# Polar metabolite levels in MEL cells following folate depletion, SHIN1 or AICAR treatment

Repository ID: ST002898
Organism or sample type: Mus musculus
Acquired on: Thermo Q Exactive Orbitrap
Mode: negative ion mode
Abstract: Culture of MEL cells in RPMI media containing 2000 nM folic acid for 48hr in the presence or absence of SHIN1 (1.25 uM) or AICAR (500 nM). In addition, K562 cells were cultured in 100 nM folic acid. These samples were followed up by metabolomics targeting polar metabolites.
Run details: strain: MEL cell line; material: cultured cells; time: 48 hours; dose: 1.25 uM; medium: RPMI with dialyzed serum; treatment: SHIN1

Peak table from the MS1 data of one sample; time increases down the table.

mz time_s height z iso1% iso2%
96.977 9 1.8e5 - - -
95.980 15 2.8e5 - - -
75.009 15 1.9e5 - - -
89.024 15 1.8e5 - - -
96.977 23 1.9e5 - - -
105.019 31 2.8e5 - - -
75.009 32 1.9e5 - - -
100.985 35 6.5e5 1 1 -
96.977 35 1.7e5 - - -
116.959 37 1.7e5 - - -
105.019 38 2.7e5 - - -
94.993 38 6.8e4 - - -
94.993 46 6.8e4 - - -
89.024 49 1.6e5 - - -
105.019 53 2.9e5 - - -
96.977 53 1.7e5 - - -
122.967 56 1.2e5 - - -
94.993 61 5.8e4 - - -
105.019 64 2.7e5 - - -
95.980 64 2.7e5 - - -
75.009 64 1.7e5 - - -
141.924 65 7.5e4 - - -
94.993 67 5.9e4 - - -
96.977 71 1.8e5 - - -
95.980 85 2.6e5 - - -
105.019 85 2.5e5 - - -
135.971 86 1.7e5 - - -
773.537 98 4.3e5 1 50 23
793.505 98 3.0e5 1 52 28
907.536 98 2.3e5 1 52 -
791.490 98 1.7e5 1 46 -
817.505 98 1.3e5 1 48 -
771.521 98 1.2e5 1 70 -
843.522 98 1.2e5 1 57 -
415.753 98 1.1e5 2 45 -
463.264 98 1.0e5 2 52 -
797.535 98 7.6e4 1 59 -
580.363 98 7.6e4 2 51 -
880.516 98 7.5e4 - - -
834.530 100 7.3e5 1 65 -
909.552 100 6.1e5 1 52 -
747.520 100 6.0e5 1 61 -
945.358 100 5.4e5 1 58 22
808.516 100 5.3e5 1 51 -
911.567 100 5.1e5 1 53 20
832.515 100 4.3e5 1 84 -
861.553 100 4.3e5 1 49 -
836.547 100 4.1e5 1 48 15
806.501 100 3.6e5 1 62 -
810.534 100 3.4e5 1 45 -
782.501 100 3.3e5 1 46 -
760.519 100 3.2e5 1 38 -
784.517 100 2.6e5 1 46 -
465.304 100 2.5e5 1 32 -
881.522 100 2.5e5 1 57 -
859.537 100 2.4e5 1 59 -
745.504 100 2.3e5 - - -
758.501 100 2.2e5 1 47 -
736.495 100 2.2e5 1 54 -
786.534 100 2.1e5 1 46 -
746.513 100 2.0e5 - - -
416.760 100 1.7e5 2 51 -
720.499 100 1.2e5 - - -
403.753 100 1.2e5 2 54 -
719.489 100 1.0e5 - - -
379.753 100 9.5e4 2 61 -
449.248 100 9.0e4 2 43 -
417.768 100 8.6e4 - - -
392.761 100 8.4e4 - - -
462.256 100 8.3e4 2 63 -
404.760 100 7.9e4 2 54 -
855.506 100 6.4e4 - - -
780.486 100 6.3e4 1 49 -
769.506 100 5.7e4 1 40 -
764.526 101 7.1e5 - - -
365.342 101 5.4e5 1 27 -
762.512 101 3.9e5 1 51 -
367.358 101 3.0e5 1 30 -
473.282 101 2.7e5 1 32 -
857.522 101 2.6e5 1 56 -
732.484 101 2.5e5 1 53 15
232.924 101 2.4e5 - - -
788.523 101 2.4e5 1 56 -
739.514 101 2.1e5 - - -
488.757 101 1.7e5 2 44 -
697.293 101 1.4e5 1 40 -
712.296 101 1.2e5 - - -
713.012 101 1.1e5 - - -
893.577 101 1.0e5 - - -
402.745 101 9.0e4 2 40 -
721.505 101 8.8e4 - - -
390.745 101 7.5e4 - - -
800.992 101 7.3e4 - - -
856.514 101 6.8e4 - - -
365.737 101 6.7e4 - - -
393.374 101 6.5e4 - - -
871.538 101 5.7e4 - - -
929.360 101 5.7e4 1 46 -
339.200 103 2.0e5 1 23 -
337.205 103 1.6e5 - - -
684.265 103 1.2e5 1 36 -
337.311 103 6.8e4 - - -
656.232 103 6.5e4 1 37 -
485.278 103 6.5e4 - - -
339.327 104 2.0e5 1 36 -
534.488 104 1.1e5 1 32 -
381.231 104 1.1e5 - - -
311.099 104 8.8e4 - - -
273.127 104 8.3e4 - - -
353.342 104 6.0e4 - - -
421.226 104 5.8e4 - - -
864.540 104 5.8e4 - - -
536.504 106 7.4e5 1 37 -
738.511 106 4.4e5 - - -
765.530 106 3.1e5 - - -
397.226 106 2.7e5 1 18 -
313.078 106 2.1e5 - - -
892.573 106 2.0e5 - - -
870.590 106 1.5e5 1 50 -
564.536 106 1.0e5 - - -
329.191 106 9.7e4 - - -
311.295 106 8.1e4 - - -
814.526 106 7.7e4 - - -
645.451 106 7.1e4 - - -
425.257 106 6.7e4 - - -
776.558 106 6.5e4 - - -
538.519 106 6.0e4 - - -
309.174 107 8.3e5 1 14 58
325.184 107 5.6e5 1 19 -
844.575 107 5.0e5 1 53 -
353.200 107 4.7e5 1 19 -
790.527 107 4.6e5 1 47 -
435.957 107 4.4e5 - - -
868.574 107 3.6e5 1 45 -
842.559 107 2.9e5 1 47 -
644.600 107 2.8e5 1 45 -
766.533 107 2.7e5 - - -
816.542 107 2.4e5 1 48 -
778.564 107 2.3e5 - - -
866.559 107 2.3e5 1 52 -
840.543 107 1.7e5 1 48 -
740.525 107 1.6e5 1 57 -
441.252 107 1.6e5 1 23 -
749.535 107 1.5e5 - - -
724.531 107 1.4e5 - - -
832.573 107 1.4e5 1 56 -
388.155 107 1.3e5 1 29 -
778.527 107 1.2e5 - - -
291.200 107 1.0e5 - - -
269.248 107 8.9e4 - - -
79.957 107 8.8e4 - - -
243.123 107 8.3e4 - - -
751.552 107 7.3e4 - - -
74.737 107 7.2e4 - - -
311.974 107 7.1e4 - - -
508.473 107 6.5e4 - - -
327.232 107 5.9e4 - - -
305.215 107 5.5e4 - - -
336.327 108 7.5e5 1 26 -
281.248 108 6.5e5 1 19 -
722.515 108 2.4e5 1 52 -
297.153 108 2.3e5 1 21 -
218.986 108 2.1e5 - - -
277.184 108 1.7e5 - - -
341.306 108 1.5e5 1 24 -
389.327 108 1.4e5 1 40 -
343.322 108 1.3e5 1 24 -
894.588 108 1.1e5 1 62 -
689.476 108 9.1e4 - - -
804.542 108 8.1e4 1 58 -
828.578 108 7.1e4 1 56 -
640.401 108 6.0e4 - - -
854.595 108 5.7e4 1 61 -
280.952 110 5.0e5 - - -
369.980 110 4.1e5 - - -
315.290 110 3.9e5 1 21 -
390.240 110 2.2e5 1 23 -
196.984 110 2.1e5 - - -
806.558 110 2.0e5 - - -
436.244 110 1.1e5 - - -
447.134 110 9.8e4 - - -
343.170 110 9.8e4 - - -
297.243 110 8.8e4 - - -
671.466 110 8.7e4 - - -
749.501 110 7.4e4 - - -
141.924 110 7.1e4 - - -
227.201 111 3.7e5 1 15 -
253.217 111 2.1e5 1 21 -
750.548 111 1.4e5 - - -
618.584 111 1.3e5 1 42 -
716.526 111 1.2e5 - - -
241.217 111 1.1e5 - - -
698.515 111 1.1e5 - - -
699.495 111 7.9e4 - - -
795.559 111 7.9e4 1 41 -
688.495 111 7.8e4 - - -
303.233 111 7.7e4 - - -
599.500 111 7.0e4 1 61 -
279.232 111 6.6e4 - - -
269.212 111 6.2e4 - - -
